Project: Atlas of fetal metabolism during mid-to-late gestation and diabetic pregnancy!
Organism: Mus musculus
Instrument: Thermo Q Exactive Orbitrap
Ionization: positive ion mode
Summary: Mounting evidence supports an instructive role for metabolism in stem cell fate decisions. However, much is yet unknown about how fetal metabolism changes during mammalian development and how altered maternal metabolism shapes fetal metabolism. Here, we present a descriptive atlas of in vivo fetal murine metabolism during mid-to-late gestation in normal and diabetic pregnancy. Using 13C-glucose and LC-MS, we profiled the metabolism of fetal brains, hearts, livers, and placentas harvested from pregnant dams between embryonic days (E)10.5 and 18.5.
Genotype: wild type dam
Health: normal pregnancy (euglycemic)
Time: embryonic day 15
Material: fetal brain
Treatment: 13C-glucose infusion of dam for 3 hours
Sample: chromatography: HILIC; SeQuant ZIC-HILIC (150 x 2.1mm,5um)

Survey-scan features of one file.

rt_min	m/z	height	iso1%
20.72	285.1992	4.4e3	-
20.78	133.0971	1.7e4	-
20.78	277.9569	1.5e4	-
20.78	212.0524	1.3e4	-
20.78	257.9668	8.3e3	-
20.78	198.9614	7.1e3	-
20.78	260.9426	5.2e3	-
20.78	419.8916	4.2e3	-
20.78	271.1427	4.2e3	-
20.78	99.0556	3.9e3	-
20.78	161.0959	3.9e3	-
20.78	87.0445	3.8e3	-
20.84	155.9900	7.9e3	-
20.84	281.9699	5.9e3	-
20.84	191.0272	5.5e3	-
20.84	352.9199	4.6e3	-
20.84	139.0752	4.0e3	-
20.84	111.0807	3.8e3	-
20.84	143.0106	3.6e3	-
20.84	172.1694	3.5e3	-
20.89	164.1280	4.4e3	-
20.89	169.0857	4.4e3	-
20.89	239.9318	3.7e3	-
20.95	273.9594	6.3e4	-
20.95	294.0245	8.3e3	-
20.95	142.0517	5.7e3	-
20.95	277.9690	4.7e3	-
20.95	198.1233	4.3e3	-
20.95	91.0542	3.8e3	-
21.01	330.2012	4.0e3	-
21.07	82.0143	5.4e3	-
21.07	142.1225	4.9e3	-
21.13	121.9731	4.8e3	-
21.13	299.9558	4.1e3	-
21.13	215.1572	3.9e3	-
21.13	115.0949	3.5e3	-
21.19	212.1768	5.2e4	-
21.19	375.9244	7.9e3	-
21.19	171.1720	5.3e3	-
21.19	139.9820	5.0e3	-
21.19	258.9280	4.6e3	-
21.19	232.1646	4.5e3	-
21.19	112.0507	3.9e3	-
21.19	253.9662	3.2e3	-
21.25	274.9933	3.1e4	-
21.25	403.9368	9.7e3	-
21.25	180.0025	9.5e3	-
21.25	226.0974	5.1e3	-
21.25	187.0962	4.9e3	-
21.25	118.1003	4.9e3	-
21.25	223.0501	4.5e3	-
21.25	232.1179	4.1e3	-
21.25	277.0943	3.6e3	-
21.30	188.1755	5.5e4	11
21.30	212.1742	4.4e4	-
21.30	269.0039	1.6e4	-
21.30	453.9019	1.0e4	-
21.30	252.9900	3.6e3	-
21.30	186.0452	3.5e3	-
21.36	212.0115	4.0e4	-
21.36	212.0631	3.5e4	-
21.36	191.0272	4.8e3	-
21.36	96.0240	4.6e3	-
21.36	129.0658	4.5e3	-
21.36	308.9989	4.4e3	-
21.36	99.0556	3.9e3	-
21.36	225.1225	3.9e3	-
21.42	212.1262	2.4e4	-
21.42	143.0107	4.2e3	-
21.42	161.0959	4.0e3	-
21.48	120.0237	1.6e4	-
21.48	217.9496	7.7e3	-
21.48	215.1021	5.7e3	-
21.48	199.0140	4.6e3	-
21.48	137.0808	3.7e3	-
21.53	212.0150	3.9e4	-
21.53	325.9597	8.3e3	-
21.53	212.1175	6.7e3	-
21.53	113.0963	3.9e3	-
21.59	212.0743	8.0e3	-
21.59	437.9239	7.3e3	-
21.59	195.0049	4.6e3	-
21.65	97.9917	4.9e4	-
21.65	251.9776	2.7e4	-
21.65	145.0187	2.1e4	-
21.65	178.9685	1.5e4	-
21.65	245.0194	7.9e3	-
21.65	101.0600	5.2e3	-
21.65	149.0596	4.3e3	-
21.71	163.0292	1.9e4	-
21.71	222.9459	8.0e3	-
21.77	100.0396	4.0e3	-
21.77	240.1703	3.7e3	-
21.82	195.9826	3.6e4	-
21.82	212.1314	2.0e4	-
21.82	199.9958	1.9e4	-
21.82	251.9928	5.5e3	-
21.82	84.0449	5.1e3	-
21.82	297.9475	4.9e3	-
21.82	271.0898	4.9e3	-
21.82	284.2941	3.5e3	-
21.82	125.0961	3.3e3	-
21.88	304.9860	5.7e3	-
21.88	352.9370	5.2e3	-
21.88	355.9456	4.2e3	-
21.88	180.9638	4.0e3	-
21.94	197.0167	9.2e4	-
21.94	212.0112	4.2e4	-
21.94	174.0007	3.6e4	-
21.94	121.0189	2.7e4	-
21.94	212.1800	2.2e4	-
21.94	233.9672	2.1e4	-
21.94	156.0025	1.5e4	-
21.94	196.9667	1.3e4	-
21.94	199.9798	1.3e4	-
21.94	212.0511	1.1e4	-
21.94	143.0483	7.7e3	-
21.94	118.0057	6.4e3	-
21.94	100.0247	6.1e3	-
21.94	285.1993	4.7e3	-
22.00	119.0397	1.3e5	-
22.00	250.9937	5.0e4	-
22.00	219.9708	9.1e3	-
22.00	312.9995	6.5e3	-
22.00	125.0194	4.3e3	-
22.00	162.9979	4.1e3	-
22.00	113.0711	4.0e3	-
22.06	139.0752	4.6e3	-
22.06	91.0541	3.9e3	-
22.06	428.2743	3.3e3	-
22.17	260.9969	1.1e4	-
22.17	116.0021	8.0e3	-
22.17	138.0704	5.3e3	-
22.17	352.9194	3.8e3	-
22.17	348.9776	3.7e3	-
22.23	173.0167	3.9e4	-
22.23	140.9969	1.9e4	-
22.23	95.0399	1.7e4	-
22.23	247.9825	1.7e4	-
22.23	215.9732	1.7e4	-
22.23	139.0292	1.2e4	-
22.23	168.0435	1.1e4	-
22.23	174.0131	9.6e3	-
22.23	419.9142	9.2e3	-
22.23	259.9622	6.3e3	-
22.23	335.9063	6.3e3	-
22.23	254.0630	4.5e3	-
22.23	174.9468	3.7e3	-
22.23	183.0271	3.6e3	-
22.23	202.9179	3.6e3	-
22.23	138.0549	3.6e3	-
22.23	463.1456	3.4e3	-
22.29	263.9600	6.9e3	-
22.29	183.0978	4.5e3	-
22.29	171.1202	3.7e3	-
22.35	141.0507	4.7e4	-
22.35	216.0476	1.3e4	-
22.35	341.9370	6.3e3	-
22.35	200.9318	5.4e3	-
22.35	143.0108	4.6e3	-
22.41	212.0532	9.4e3	-
22.41	203.9932	9.0e3	-
22.41	180.0616	7.4e3	-
22.41	188.0240	5.3e3	-
22.41	145.0857	4.1e3	-
22.41	201.9727	3.8e3	-
22.41	116.1071	3.7e3	-
22.46	166.0460	7.3e4	12
22.46	195.9770	1.2e4	-
22.46	212.0748	1.0e4	-
22.46	218.9839	8.0e3	-
22.46	282.9724	7.8e3	-
22.46	217.0065	5.6e3	-
22.46	196.0392	5.3e3	-
22.46	224.0755	5.1e3	-
22.46	205.1182	3.8e3	-
22.46	132.0565	3.6e3	-
22.52	182.0234	6.5e4	-
22.52	212.0147	4.2e4	-
22.52	135.0666	3.4e4	-
22.52	162.0451	1.1e4	-
22.52	159.0075	8.1e3	-
22.52	240.9975	7.1e3	-
22.52	284.9875	6.2e3	-
22.52	139.9819	5.4e3	-
22.52	164.0244	5.1e3	-
22.52	328.9777	4.4e3	-
22.52	176.1278	4.1e3	-
22.52	186.0359	3.9e3	-
22.58	197.0087	1.7e4	-
22.58	239.9637	1.3e4	-
22.58	124.0412	9.7e3	-
22.58	182.0287	7.0e3	-
22.58	261.9455	6.3e3	-
22.58	178.9927	5.5e3	-
22.58	225.0198	4.5e3	-
22.58	267.9761	4.3e3	-
22.64	139.0177	1.5e5	-
22.64	137.9837	4.7e4	-
22.64	122.0064	3.9e4	14
